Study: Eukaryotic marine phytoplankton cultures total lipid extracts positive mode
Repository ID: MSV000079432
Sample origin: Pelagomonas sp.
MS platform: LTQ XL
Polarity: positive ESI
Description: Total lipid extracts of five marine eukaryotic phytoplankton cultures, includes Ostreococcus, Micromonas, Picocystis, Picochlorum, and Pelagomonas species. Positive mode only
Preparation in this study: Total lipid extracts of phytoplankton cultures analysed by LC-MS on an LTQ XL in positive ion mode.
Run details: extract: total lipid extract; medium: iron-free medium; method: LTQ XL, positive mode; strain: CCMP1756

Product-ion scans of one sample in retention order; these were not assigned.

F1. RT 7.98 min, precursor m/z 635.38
10-50% | 221.1813 / 279.2306 / 291.1656 / 301.2022 / 307.2393 / 323.2335 / 339.2986 / 487.3613 / 529.4245
>50% | 547.3651

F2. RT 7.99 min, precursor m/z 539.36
<10% | 148.9583 / 265.1920 / 315.1907 / 521.3264
10-50% | 207.0314 / 293.1377 / 334.1366 / 482.2558
>50% | 333.1407 / 481.1666

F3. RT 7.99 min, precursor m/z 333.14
10-50% | 170.9990 / 248.1703 / 276.2595
>50% | 247.1462 / 275.0325

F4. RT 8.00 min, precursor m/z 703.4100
10-50% | 371.2308 / 372.2827 / 505.3446 / 611.2850 / 615.4889 / 647.4207 / 667.4686
>50% | 579.4894 / 597.4070 / 685.3946

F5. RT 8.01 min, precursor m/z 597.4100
<10% | 409.4189 / 561.6345
10-50% | 381.1939 / 389.3282 / 417.4030 / 425.4379 / 427.4227 / 459.3501 / 541.3654
>50% | 579.4031

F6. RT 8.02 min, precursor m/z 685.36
10-50% | 413.2941 / 429.0526 / 442.3818 / 579.4078 / 593.3964 / 615.4333
>50% | 441.2537 / 481.2296 / 597.3975 / 667.3671

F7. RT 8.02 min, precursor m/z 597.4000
10-50% | 299.3402 / 389.3843 / 411.0677 / 427.4210 / 538.3828 / 539.4337 / 541.3654 / 561.5276 / 569.3360
>50% | 579.4553

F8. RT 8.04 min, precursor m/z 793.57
<10% | 243.9346 / 776.3871 / 777.1260
10-50% | 226.0545 / 343.3493 / 426.4478 / 712.6136 / 775.3892
>50% | 425.3969 / 711.5473

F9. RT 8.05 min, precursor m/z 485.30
10-50% | 213.0480 / 227.0648 / 253.1545 / 281.0900 / 295.2000 / 428.3365 / 441.2173
>50% | 255.1141 / 291.2595 / 427.1603

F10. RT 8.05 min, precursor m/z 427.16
<10% | 235.1231 / 237.2672 / 394.1676
10-50% | 213.1466 / 219.0383 / 255.1286 / 300.2048
>50% | 281.1479 / 299.2876 / 409.2879

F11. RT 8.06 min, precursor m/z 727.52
<10% | 561.4510 / 579.4615 / 621.4387 / 636.4881 / 710.4708
10-50% | 547.2829 / 638.4853 / 639.4355 / 709.4022
>50% | 635.3657

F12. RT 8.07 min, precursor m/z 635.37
<10% | 221.0693 / 323.3444 / 361.2609
10-50% | 279.1917 / 301.2322 / 339.3025 / 469.4339 / 487.3932 / 529.4698
>50% | 547.3995

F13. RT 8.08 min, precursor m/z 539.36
<10% | 227.2751 / 315.1356
10-50% | 148.9361 / 207.0594 / 265.1501 / 293.1170 / 334.1520 / 482.2756
>50% | 333.1496 / 481.1774

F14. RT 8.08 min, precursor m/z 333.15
<10% | 127.0227 / 248.0705 / 257.1555
10-50% | 276.1938
>50% | 247.0064 / 275.1367

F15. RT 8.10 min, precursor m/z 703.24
10-50% | 544.3907 / 545.4164 / 579.4708 / 597.3987 / 615.4957 / 647.5388 / 667.5620 / 685.4297
>50% | 371.3218 / 372.2667

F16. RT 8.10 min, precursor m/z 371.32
10-50% | 171.1723 / 198.2375 / 214.2162 / 215.1775 / 315.3336 / 341.3643 / 355.2436
>50% | 342.3004 / 356.2903 / 357.3385

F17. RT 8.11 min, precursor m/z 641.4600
<10% | 221.0888 / 355.2729 / 483.3023 / 622.5652
10-50% | 440.2156 / 563.4250 / 581.4532 / 623.4597 / 624.3873
>50% | 549.3647

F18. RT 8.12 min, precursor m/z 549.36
10-50% | 221.2056 / 225.1317 / 237.1314 / 277.1650 / 281.2213 / 457.3895
>50% | 263.2151 / 323.2261 / 471.3917 / 531.3646

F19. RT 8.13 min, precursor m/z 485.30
<10% | 219.0411
10-50% | 213.0924 / 227.1034 / 255.1494 / 281.1500 / 291.2456 / 295.1586 / 428.2296 / 441.3116
>50% | 427.1966

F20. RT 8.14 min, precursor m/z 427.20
<10% | 237.2492 / 259.1822
10-50% | 213.0754 / 218.9926 / 255.1576 / 281.0900 / 300.1931 / 383.1908 / 409.2466
>50% | 299.3025

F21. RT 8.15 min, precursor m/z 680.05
<10% | 545.5508 / 619.1807 / 644.4250
10-50% | 309.3525 / 349.2556 / 371.3063 / 544.3668 / 661.4022 / 663.3656
>50% | 645.4522

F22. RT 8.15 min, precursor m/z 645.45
<10% | 227.2204 / 255.1463 / 273.3342 / 441.2184
10-50% | 187.0261 / 215.2436 / 245.1414 / 401.2269 / 627.3145
>50% | 587.4619

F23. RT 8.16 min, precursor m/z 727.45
<10% | 221.0615 / 561.4548 / 579.4230 / 621.4466 / 710.4666
10-50% | 547.4235 / 638.3765 / 639.4429 / 709.4815
>50% | 635.3786

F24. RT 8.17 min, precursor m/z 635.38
<10% | 279.1791 / 289.2052 / 361.1136
10-50% | 221.1624 / 301.2637 / 339.2157 / 469.2884 / 487.4291 / 529.3776
>50% | 547.3472

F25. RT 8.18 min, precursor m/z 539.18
<10% | 227.2313
10-50% | 149.0074 / 207.0319 / 265.1404 / 293.1751 / 315.1692 / 334.1939 / 482.1322
>50% | 333.1567 / 481.1592

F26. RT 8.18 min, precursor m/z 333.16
<10% | 126.9231 / 276.1600
10-50% | 248.1644 / 257.1450
>50% | 247.1154 / 275.0446

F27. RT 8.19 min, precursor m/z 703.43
10-50% | 505.4183 / 579.5174 / 597.4796 / 615.3273 / 647.4986 / 667.4179
>50% | 371.3193 / 372.2949 / 545.3760 / 685.4166

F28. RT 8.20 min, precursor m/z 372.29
<10% | 171.1211 / 174.2001 / 215.1586 / 358.1621
10-50% | 172.1810 / 214.1952 / 342.3128
>50% | 341.2648 / 356.2722 / 357.1866

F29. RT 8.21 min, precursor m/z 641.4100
<10% | 221.2192 / 439.1828 / 454.2505 / 605.2835 / 624.4355
10-50% | 440.2227 / 563.3731 / 581.4414 / 623.4173
>50% | 549.3580

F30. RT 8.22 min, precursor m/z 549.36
10-50% | 221.0548 / 263.2094 / 277.2387 / 397.3400 / 453.3451 / 457.3438 / 489.3422
>50% | 323.2017 / 471.3769 / 531.3918

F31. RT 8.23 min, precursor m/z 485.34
<10% | 213.1190 / 219.1120 / 281.1677
10-50% | 227.1385 / 255.1760 / 291.2155 / 295.1127 / 428.2380 / 441.2930
>50% | 427.2076

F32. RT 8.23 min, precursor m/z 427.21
<10% | 282.0967
10-50% | 213.1002 / 219.1723 / 254.9931 / 281.2539 / 300.3049 / 365.1662 / 383.1824 / 409.3144
>50% | 299.2550

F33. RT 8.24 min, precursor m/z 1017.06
<10% | 980.3283 / 983.9099
10-50% | 339.2233 / 820.9976 / 822.1085 / 823.1396 / 998.0567
>50% | 355.3213 / 997.0175 / 999.0755

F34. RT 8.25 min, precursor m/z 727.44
<10% | 221.1584 / 547.3439 / 561.6259 / 621.4025 / 636.5008 / 638.4690 / 710.4459
10-50% | 639.4512 / 709.4607
>50% | 635.3937

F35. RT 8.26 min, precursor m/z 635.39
<10% | 291.2078 / 307.2565 / 339.2090 / 361.1779
10-50% | 279.2069 / 301.2298 / 469.3337 / 487.4061 / 529.3578
>50% | 547.3363

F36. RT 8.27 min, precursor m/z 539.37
<10% | 315.1001
10-50% | 148.9536 / 207.0019 / 227.1903 / 265.1194 / 293.1768 / 334.1408 / 482.2775
>50% | 333.1332 / 481.1575

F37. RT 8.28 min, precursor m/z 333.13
<10% | 127.1181 / 170.9869 / 276.0131 / 315.3123
10-50% | 247.9964
>50% | 247.0908 / 275.1376

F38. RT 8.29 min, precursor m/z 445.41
<10% | 155.0556 / 231.1526 / 311.2861 / 326.2256 / 429.1053
10-50% | 173.0808 / 359.2172 / 388.2680 / 427.3132
>50% | 387.2232

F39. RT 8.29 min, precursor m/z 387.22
<10% | 174.0592
10-50% | 155.0261 / 241.2351
>50% | 173.0945

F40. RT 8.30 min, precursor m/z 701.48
<10% | 505.3524 / 528.3487 / 646.4971 / 665.2733
10-50% | 372.2886 / 504.3486 / 545.4240 / 645.3863
>50% | 371.2463 / 544.4387

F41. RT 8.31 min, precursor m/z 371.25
<10% | 158.1287 / 198.1178 / 314.2408 / 315.1342 / 342.2104
10-50% | 214.1137 / 355.3775 / 357.2572
>50% | 341.2764 / 356.2515

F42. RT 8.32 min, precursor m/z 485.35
<10% | 213.0152 / 219.0963 / 227.1410 / 281.2050 / 441.3338
10-50% | 255.1037 / 291.2415 / 295.2589 / 428.2447
>50% | 427.2299

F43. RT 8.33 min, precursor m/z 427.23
<10% | 282.2296 / 300.3116 / 368.1880 / 383.3271
10-50% | 213.1459 / 219.1428 / 236.9092 / 281.1870 / 409.3734
>50% | 299.2134

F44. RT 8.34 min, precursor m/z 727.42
<10% | 221.1777 / 561.3776 / 579.4257 / 621.3580 / 638.3731 / 710.5040
10-50% | 547.3729 / 639.3987 / 709.5031
>50% | 635.3899

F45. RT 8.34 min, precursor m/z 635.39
<10% | 307.2048 / 339.2527
10-50% | 279.1717 / 301.2150 / 361.1140 / 451.3461 / 469.4019 / 487.4627 / 529.3573
>50% | 547.3735

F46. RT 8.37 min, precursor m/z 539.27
10-50% | 148.9561 / 207.0033 / 227.2003 / 265.0773 / 293.1129 / 315.1317 / 334.1425 / 482.2526
>50% | 333.1288 / 481.1417

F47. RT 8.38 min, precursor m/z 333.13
<10% | 170.9223 / 248.2166
10-50% | 127.0072 / 276.0935
>50% | 247.0726 / 275.1174

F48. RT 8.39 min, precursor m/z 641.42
<10% | 221.1619 / 439.1625 / 483.3907 / 545.5330 / 624.3628
10-50% | 440.1166 / 563.4440 / 581.4492 / 623.3956
>50% | 549.3624

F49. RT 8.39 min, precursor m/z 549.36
10-50% | 221.1664 / 223.1906 / 293.1634 / 397.2676 / 489.3555
>50% | 263.1589 / 281.1522 / 323.1201 / 471.3096 / 531.3194

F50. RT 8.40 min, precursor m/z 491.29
<10% | 265.0812 / 355.2358 / 433.1791
10-50% | 248.0991 / 267.0988
>50% | 247.0469

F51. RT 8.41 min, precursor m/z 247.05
<10% | 189.1250
10-50% | 172.0041 / 230.0647
>50% | 99.0081 / 170.9357 / 228.9856

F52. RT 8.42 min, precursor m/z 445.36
<10% | 215.1309 / 358.2734 / 429.1395
10-50% | 172.9940 / 311.2207 / 326.2158 / 359.2326 / 388.2294 / 427.2993
>50% | 387.1854

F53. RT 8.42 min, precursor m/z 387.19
10-50% | 155.0326 / 241.1774
>50% | 173.1025

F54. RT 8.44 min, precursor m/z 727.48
<10% | 547.3563 / 561.4384 / 579.4241 / 621.4103 / 636.3832 / 638.6110 / 710.4851
10-50% | 639.4376 / 709.4005
>50% | 635.3824

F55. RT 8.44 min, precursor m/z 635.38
<10% | 286.2978
10-50% | 279.0178 / 301.2542 / 307.2894 / 339.2747 / 431.2963 / 469.4179 / 487.4088 / 529.3558
>50% | 547.3638

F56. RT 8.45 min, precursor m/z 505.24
10-50% | 174.1219 / 233.0280 / 275.0353 / 281.1654 / 295.1393 / 331.2592 / 371.2511 / 447.3338 / 448.3220
>50% | 247.0580

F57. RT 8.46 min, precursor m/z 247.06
<10% | 229.9788
10-50% | 171.0048 / 171.8869
>50% | 99.0145 / 229.0345

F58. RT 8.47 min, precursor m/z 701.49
<10% | 505.4206 / 646.5748 / 665.3088
10-50% | 372.3176 / 504.3888 / 528.3671 / 545.4106 / 645.4308
>50% | 371.3065 / 544.3917

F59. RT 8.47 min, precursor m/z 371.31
<10% | 158.1159 / 171.2203 / 184.1357 / 198.1705
10-50% | 214.1117 / 342.2752 / 357.3632
>50% | 341.2077 / 356.2856

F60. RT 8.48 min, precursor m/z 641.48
<10% | 221.1294 / 355.2031 / 483.2486
10-50% | 439.1623 / 440.1603 / 563.4551 / 581.4359 / 623.4810 / 624.4886
>50% | 549.3276
